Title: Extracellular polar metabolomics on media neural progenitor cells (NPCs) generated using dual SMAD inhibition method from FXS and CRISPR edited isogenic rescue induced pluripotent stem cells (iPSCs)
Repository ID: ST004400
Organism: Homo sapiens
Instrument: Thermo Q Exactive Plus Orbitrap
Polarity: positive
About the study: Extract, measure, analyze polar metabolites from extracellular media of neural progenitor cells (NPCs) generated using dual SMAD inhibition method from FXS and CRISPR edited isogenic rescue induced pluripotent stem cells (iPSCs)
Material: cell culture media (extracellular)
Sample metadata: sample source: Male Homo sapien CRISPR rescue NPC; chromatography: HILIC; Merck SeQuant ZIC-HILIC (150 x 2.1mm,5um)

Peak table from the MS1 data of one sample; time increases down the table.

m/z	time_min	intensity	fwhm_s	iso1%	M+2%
168.149	10.70	4.3e4	10	-	-
162.112	10.72	5.0e5	45	-	-
212.139	10.72	2.8e5	59	-	-
230.150	10.72	1.6e5	53	-	-
91.055	10.72	9.7e4	13	-	-
210.112	10.72	7.5e4	113	-	-
309.165	10.72	5.8e4	37	-	-
103.123	10.72	4.4e4	10	-	-
153.121	10.72	4.2e4	20	-	-
148.087	10.75	5.2e4	49	-	-
172.112	10.75	4.0e4	16	-	-
152.107	10.75	3.7e4	14	-	-
240.956	10.79	5.5e4	20	-	-
248.113	10.79	5.5e4	13	-	-
297.897	10.82	5.7e4	12	-	-
237.163	10.82	4.6e4	17	-	-
97.040	10.82	4.0e4	9	-	-
260.001	10.84	9.9e4	16	-	-
214.099	10.84	7.8e4	17	-	-
212.084	10.84	7.7e4	27	-	-
281.920	10.84	5.0e4	12	-	-
296.045	10.84	4.6e4	17	-	-
396.913	10.84	4.6e4	7	-	-
322.946	10.84	4.5e4	9	-	-
123.051	10.84	4.4e4	27	-	-
230.102	10.84	3.6e4	10	-	-
228.123	10.84	3.4e4	10	-	-
276.964	10.87	7.6e4	10	-	-
204.994	10.87	5.2e4	14	-	-
292.942	10.87	5.1e4	10	-	-
190.071	10.87	4.7e4	14	-	-
400.244	10.87	3.6e4	12	-	-
284.196	10.89	2.4e5	14	16	-
222.116	10.89	1.6e5	14	-	-
218.974	10.89	1.4e5	19	-	-
144.102	10.89	1.1e5	45	-	-
309.129	10.89	9.8e4	13	-	-
262.888	10.89	8.2e4	12	-	-
191.081	10.89	8.1e4	87	-	-
212.085	10.89	7.6e4	13	-	-
213.094	10.89	7.1e4	17	-	-
212.104	10.89	6.4e4	13	-	-
148.060	10.89	5.6e4	63	-	-
177.095	10.89	4.6e4	17	-	-
139.988	10.89	4.3e4	7	-	-
166.014	10.89	4.1e4	7	-	-
278.247	10.89	4.0e4	12	-	-
100.040	10.89	3.5e4	10	-	-
202.997	10.91	3.0e5	17	-	-
195.106	10.91	2.1e5	16	-	-
142.939	10.91	1.5e5	17	-	-
204.123	10.91	1.2e5	35	-	-
244.023	10.94	1.6e5	17	-	-
224.979	10.94	1.5e5	23	-	-
118.091	10.94	1.1e5	150	-	-
212.105	10.94	8.4e4	13	-	-
221.008	10.94	8.0e4	17	-	-
180.087	10.94	7.7e4	16	-	-
200.092	10.94	6.1e4	40	-	-
82.066	10.94	5.5e4	89	-	-
220.916	10.94	5.3e4	9	-	-
383.217	10.94	5.3e4	20	-	-
105.074	10.94	5.0e4	22	-	-
123.060	10.94	4.9e4	13	-	-
268.118	10.94	4.9e4	20	-	-
215.094	10.94	4.4e4	13	-	-
100.051	10.94	4.1e4	35	-	-
240.142	10.94	3.6e4	23	-	-
429.278	10.94	3.6e4	12	-	-
228.134	10.94	3.3e4	7	-	-
106.052	10.94	3.2e4	14	-	-
250.093	10.96	2.8e5	27	-	-
153.102	10.96	2.3e5	91	-	-
91.055	10.96	9.4e4	19	-	-
83.086	10.96	3.6e4	14	-	-
126.103	10.99	4.9e5	19	-	-
213.123	10.99	4.0e5	55	12	-
165.102	10.99	3.7e5	56	-	-
194.129	10.99	2.6e5	78	-	-
183.113	10.99	2.0e5	78	-	-
182.129	10.99	1.5e5	76	-	-
197.128	10.99	1.2e5	81	-	-
101.060	10.99	4.8e4	55	-	-
178.072	10.99	4.8e4	48	-	-
128.143	10.99	4.7e4	20	-	-
164.920	11.01	8.1e4	13	-	-
127.050	11.01	4.9e4	49	-	-
316.190	11.01	4.6e4	19	-	-
164.128	11.03	2.9e5	23	-	-
122.086	11.03	3.8e4	48	-	-
251.096	11.06	1.2e5	35	-	-
417.376	11.06	5.0e4	52	-	-
122.060	11.06	3.5e4	17	-	-
207.017	11.08	5.3e4	19	-	-
193.122	11.08	4.9e4	19	-	-
83.015	11.08	4.3e4	14	-	-
133.079	11.08	4.1e4	22	-	-
154.050	11.08	3.9e4	19	-	-
193.097	11.11	1.9e5	59	-	-
175.086	11.11	7.7e4	42	-	-
180.113	11.11	6.6e4	141	-	-
209.092	11.11	5.8e4	131	-	-
190.097	11.11	5.1e4	40	-	-
146.137	11.11	5.0e4	17	-	-
192.102	11.11	3.8e4	20	-	-
117.139	11.13	5.9e4	68	-	-
142.051	11.13	5.1e4	23	-	-
168.149	11.13	4.8e4	25	-	-
133.134	11.13	4.3e4	22	-	-
132.089	11.13	3.8e4	64	-	-
259.950	11.15	7.2e4	77	-	-
97.040	11.15	5.0e4	17	-	-
313.175	11.15	3.6e4	16	-	-
255.155	11.15	3.4e4	12	-	-
326.228	11.18	4.9e4	13	-	-
87.056	11.18	4.7e4	12	-	-
206.067	11.18	4.3e4	48	-	-
122.077	11.18	4.0e4	22	-	-
155.982	11.20	8.0e4	88	-	-
159.092	11.20	5.6e4	72	-	-
202.107	11.20	5.6e4	127	-	-
137.107	11.20	5.4e4	81	-	-
225.144	11.20	4.6e4	12	-	-
147.055	11.20	4.5e4	7	-	-
208.108	11.20	4.1e4	26	-	-
274.994	11.20	3.8e4	14	-	-
141.051	11.23	4.0e5	45	-	-
118.082	11.23	1.1e5	45	-	-
136.076	11.23	6.6e4	117	-	-
174.102	11.23	6.0e4	35	-	-
176.139	11.23	5.9e4	42	-	-
161.071	11.23	3.9e4	13	-	-
248.196	11.25	6.0e4	183	-	-
120.972	11.25	4.0e4	14	-	-
189.160	11.30	1.9e5	30	-	-
147.149	11.30	4.3e4	17	-	-
248.113	11.30	3.4e4	13	-	-
126.103	11.32	4.4e5	6	-	-
268.089	11.32	5.2e4	110	-	-
148.108	11.32	5.0e4	82	-	-
181.031	11.35	1.2e5	82	-	-
88.073	11.35	1.1e5	59	-	-
118.082	11.35	1.0e5	14	-	-
164.070	11.35	6.0e4	75	-	-
168.138	11.35	4.5e4	38	-	-
84.012	11.35	4.0e4	14	-	-
134.071	11.35	3.5e4	10	-	-
128.954	11.37	1.7e5	80	-	-
105.099	11.37	9.3e4	27	-	-
220.133	11.37	6.1e4	186	-	-
300.977	11.37	6.0e4	69	-	-
157.028	11.37	5.3e4	20	-	-
128.107	11.37	5.0e4	107	-	-
148.087	11.37	4.1e4	16	-	-
170.096	11.39	7.8e4	157	-	-
137.984	11.39	6.3e4	78	-	-
172.112	11.39	5.2e4	13	-	-
237.164	11.39	4.4e4	10	-	-
429.278	11.39	3.3e4	13	-	-
351.937	11.42	7.7e4	81	-	-
208.133	11.42	5.5e4	59	-	-
147.168	11.42	4.6e4	16	-	-
71.061	11.42	4.3e4	38	-	-
190.155	11.42	3.3e4	7	-	-
150.055	11.44	5.2e4	101	-	-
100.051	11.44	4.5e4	46	-	-
133.101	11.44	3.3e4	13	-	-
122.006	11.47	1.3e5	78	-	-
120.972	11.47	5.9e4	48	-	-
186.944	11.47	4.4e4	9	-	-
123.060	11.47	4.2e4	7	-	-
147.068	11.47	4.0e4	36	-	-
173.201	11.47	3.7e4	14	-	-
157.108	11.49	1.1e5	25	-	-
147.084	11.49	4.2e4	12	-	-
184.144	11.49	4.1e4	25	-	-
143.048	11.51	7.8e4	154	-	-
165.070	11.51	4.9e4	79	-	-
90.080	11.51	4.0e4	12	-	-
168.102	11.51	4.0e4	16	-	-
109.101	11.51	3.6e4	6	-	-
115.050	11.54	3.5e4	16	-	-
268.118	11.56	4.7e4	20	-	-
75.094	11.56	4.3e4	17	-	-
316.189	11.56	4.2e4	22	-	-
208.165	11.56	3.5e4	9	-	-
151.035	11.59	6.8e4	166	-	-
475.956	11.59	3.9e4	19	-	-
215.157	11.61	4.7e4	75	-	-
221.186	11.61	4.6e4	22	-	-
97.029	11.61	4.5e4	19	-	-
126.103	11.64	4.6e5	19	-	-
118.082	11.64	9.1e4	33	-	-
96.958	11.64	6.4e4	53	-	-
97.040	11.64	4.9e4	14	-	-
188.139	11.64	4.9e4	69	-	-
194.093	11.66	6.1e4	146	-	-
142.051	11.66	4.9e4	38	-	-
88.080	11.66	4.2e4	13	-	-
185.165	11.66	4.1e4	9	-	-
118.092	11.66	3.8e4	26	-	-
225.144	11.66	3.7e4	19	-	-
128.082	11.66	3.6e4	19	-	-
365.105	11.68	2.5e5	16	-	-
189.134	11.68	8.0e4	16	-	-
163.144	11.68	3.8e4	14	-	-
186.076	11.68	3.6e4	10	-	-
150.027	11.68	2.9e4	14	-	-
197.008	11.71	9.6e4	85	-	-
275.091	11.71	4.9e4	69	-	-
195.974	11.71	4.6e4	16	-	-
326.228	11.73	5.1e4	52	-	-
171.138	11.73	3.2e4	20	-	-
124.112	11.73	3.1e4	10	-	-
383.217	11.76	4.7e4	30	-	-
175.108	11.76	4.0e4	7	-	-
437.925	11.78	3.6e4	25	-	-
255.155	11.78	3.6e4	9	-	-
91.055	11.80	1.1e5	17	-	-
140.070	11.80	9.9e4	113	-	-
174.102	11.80	5.5e4	10	-	-
101.116	11.80	5.5e4	36	-	-
123.060	11.80	4.0e4	17	-	-
140.021	11.80	3.7e4	23	-	-
378.900	11.80	3.5e4	13	-	-
174.112	11.80	3.4e4	13	-	-
141.051	11.83	4.5e5	42	-	-
178.072	11.83	4.8e4	49	-	-
268.118	11.83	4.7e4	12	-	-
110.073	11.83	3.4e4	10	-	-
127.106	11.83	3.1e4	12	-	-
103.087	11.85	4.6e4	32	-	-
157.028	11.85	4.0e4	19	-	-
193.122	11.85	4.0e4	13	-	-
71.061	11.88	4.8e4	33	-	-
177.095	11.88	4.5e4	19	-	-
133.133	11.88	4.3e4	29	-	-
126.128	11.88	3.9e4	9	-	-
222.123	11.88	3.3e4	12	-	-
213.094	11.88	3.3e4	16	-	-
335.944	11.90	6.6e4	82	-	-
190.097	11.90	4.7e4	29	-	-
95.086	11.90	4.1e4	9	-	-
207.017	11.90	4.0e4	36	-	-
324.216	11.90	3.3e4	14	-	-
128.090	11.92	4.9e4	72	-	-
105.099	11.95	7.8e4	13	-	-
100.025	11.95	6.3e4	101	-	-
269.211	11.95	5.4e4	35	-	-
133.079	11.95	4.3e4	33	-	-
105.106	11.97	8.5e4	48	-	-
171.076	11.97	5.9e4	27	-	-
184.097	11.97	3.4e4	12	-	-
257.005	11.97	3.3e4	13	-	-
115.050	11.97	3.2e4	17	-	-
117.139	12.00	4.6e4	36	-	-
130.134	12.00	3.7e4	19	-	-
105.107	12.02	7.5e4	14	-	-
163.144	12.02	5.0e4	42	-	-
123.060	12.02	4.6e4	23	-	-
71.069	12.02	4.4e4	26	-	-
146.137	12.02	4.2e4	10	-	-
141.051	12.05	3.8e5	13	-	-
150.077	12.05	1.6e5	85	-	-
311.944	12.05	9.4e4	82	-	-
120.091	12.05	7.0e4	296	-	-
94.045	12.05	6.1e4	41	-	-
206.067	12.05	4.5e4	19	-	-
119.086	12.07	1.0e5	221	-	-
475.956	12.07	5.0e4	20	-	-
164.070	12.07	4.8e4	23	-	-
201.160	12.07	4.0e4	17	-	-
222.123	12.07	3.8e4	7	-	-
147.055	12.07	3.8e4	26	-	-
213.171	12.07	3.5e4	9	-	-
164.107	12.07	3.4e4	16	-	-
126.103	12.09	4.7e5	32	-	-
87.056	12.09	5.6e4	56	-	-
313.175	12.09	5.0e4	30	-	-
174.102	12.09	4.4e4	20	-	-
192.138	12.09	4.3e4	16	-	-
212.105	12.09	3.9e4	29	-	-
437.925	12.09	3.9e4	12	-	-
167.093	12.12	4.2e4	30	-	-
118.082	12.14	8.8e4	36	-	-
257.967	12.14	7.3e4	69	-	-
97.040	12.14	4.6e4	27	-	-
378.900	12.14	3.8e4	10	-	-
87.045	12.14	3.4e4	13	-	-
375.013	12.14	2.9e4	13	-	-
375.937	12.17	8.6e4	81	-	-
237.163	12.17	5.1e4	25	-	-
268.118	12.17	4.8e4	23	-	-
133.101	12.17	4.4e4	49	-	-
96.958	12.17	4.4e4	19	-	-
132.089	12.17	3.8e4	20	-	-
452.880	12.19	9.5e4	77	-	-
278.995	12.19	7.3e4	81	-	-
127.050	12.19	4.4e4	72	-	-
160.116	12.19	3.3e4	13	-	-
122.096	12.21	5.1e4	36	-	-
172.133	12.21	4.9e4	72	-	-
193.122	12.21	4.1e4	16	-	-
131.086	12.24	3.2e5	250	-	-
277.061	12.24	9.4e4	39	-	-
200.092	12.24	5.6e4	65	-	-
116.118	12.24	4.8e4	36	-	-
122.060	12.24	4.0e4	20	-	-
161.071	12.24	3.8e4	54	-	-
154.050	12.24	3.4e4	10	-	-
365.105	12.26	1.0e5	10	-	-
105.106	12.31	8.0e4	26	-	-
233.967	12.31	4.5e4	29	-	-
122.086	12.31	3.9e4	64	-	-
279.101	12.33	4.7e4	26	-	-
268.118	12.33	4.6e4	10	-	-
117.139	12.36	4.9e4	13	-	-
231.069	12.36	4.6e4	13	-	-
148.087	12.36	4.3e4	54	-	-
255.155	12.38	8.2e4	32	-	-
195.134	12.38	6.0e4	35	-	-
126.066	12.38	5.6e4	62	-	-
281.190	12.38	5.0e4	26	-	-
103.087	12.38	4.4e4	17	-	-
481.016	12.41	9.9e4	23	-	-
130.080	12.41	7.0e4	19	-	-
89.060	12.41	5.9e4	98	-	-
274.994	12.41	5.6e4	62	-	-
249.067	12.41	4.8e4	10	-	-
150.077	12.43	1.8e5	53	-	-
112.112	12.43	1.0e5	63	-	-
88.079	12.43	9.4e4	36	-	-
203.223	12.43	6.5e4	114	-	-
312.212	12.45	2.2e5	72	-	-
101.108	12.45	1.4e5	26	-	-
250.176	12.45	1.1e5	32	-	-
267.113	12.45	7.7e4	26	-	-
231.181	12.45	7.4e4	105	-	-
213.171	12.45	7.3e4	43	-	-
353.146	12.45	6.2e4	17	-	-
149.119	12.45	5.2e4	13	-	-
150.091	12.45	4.8e4	55	-	-
188.176	12.45	4.5e4	14	-	-
178.086	12.45	3.9e4	7	-	-
126.103	12.48	4.7e5	12	-	-
156.042	12.48	4.3e5	38	-	-
210.108	12.48	3.5e5	25	-	-
294.202	12.48	1.7e5	46	-	-
316.190	12.48	1.7e5	19	-	-
252.191	12.48	1.4e5	137	-	-
331.165	12.48	1.3e5	19	-	-
255.133	12.48	1.1e5	17	-	-
306.217	12.48	1.0e5	13	-	-
304.186	12.48	6.1e4	90	-	-
217.166	12.48	6.0e4	19	-	-
225.090	12.48	5.0e4	19	-	-
249.102	12.48	4.7e4	9	-	-
483.261	12.48	3.5e4	7	-	-
358.200	12.50	5.1e5	12	14	-
234.077	12.50	4.8e5	23	-	-
191.077	12.50	4.4e5	20	-	-
315.187	12.50	3.8e5	17	-	-
169.094	12.50	3.0e5	16	-	-
337.169	12.50	2.1e5	20	28	-
413.164	12.50	1.7e5	14	-	-
282.202	12.50	1.6e5	154	-	-
188.139	12.50	7.2e4	27	-	-
358.218	12.50	6.7e4	23	-	-
505.257	12.50	6.6e4	10	-	-
176.139	12.50	6.1e4	55	-	-
208.165	12.50	5.5e4	55	-	-
435.146	12.50	5.1e4	16	-	-
365.206	12.50	4.7e4	26	-	-
280.186	12.53	4.3e5	27	-	-
112.076	12.53	2.1e5	25	-	-
226.086	12.53	1.9e5	26	-	-
132.149	12.53	1.5e5	195	-	-
251.135	12.53	1.5e5	23	-	-
118.082	12.53	9.1e4	38	-	-
317.185	12.53	6.9e4	16	-	-
359.164	12.53	6.9e4	17	-	-
477.270	12.53	6.5e4	9	-	-
152.082	12.53	6.1e4	107	-	-
326.228	12.53	5.5e4	56	-	-
97.040	12.53	4.8e4	16	-	-
85.078	12.53	4.5e4	14	-	-
185.165	12.53	3.8e4	19	-	-
133.079	12.53	3.6e4	25	-	-
298.197	12.55	2.0e5	36	-	-
209.149	12.55	1.8e5	117	-	-
212.106	12.55	9.3e4	38	-	-
103.123	12.55	8.4e4	43	-	-
212.084	12.55	6.1e4	84	-	-
439.276	12.55	4.6e4	36	-	-
194.150	12.55	3.7e4	12	-	-
173.176	12.55	3.4e4	17	-	-
137.071	12.58	3.8e5	32	-	-
173.128	12.58	1.3e5	33	-	-
105.122	12.58	1.3e5	173	-	-
285.069	12.58	7.7e4	27	-	-
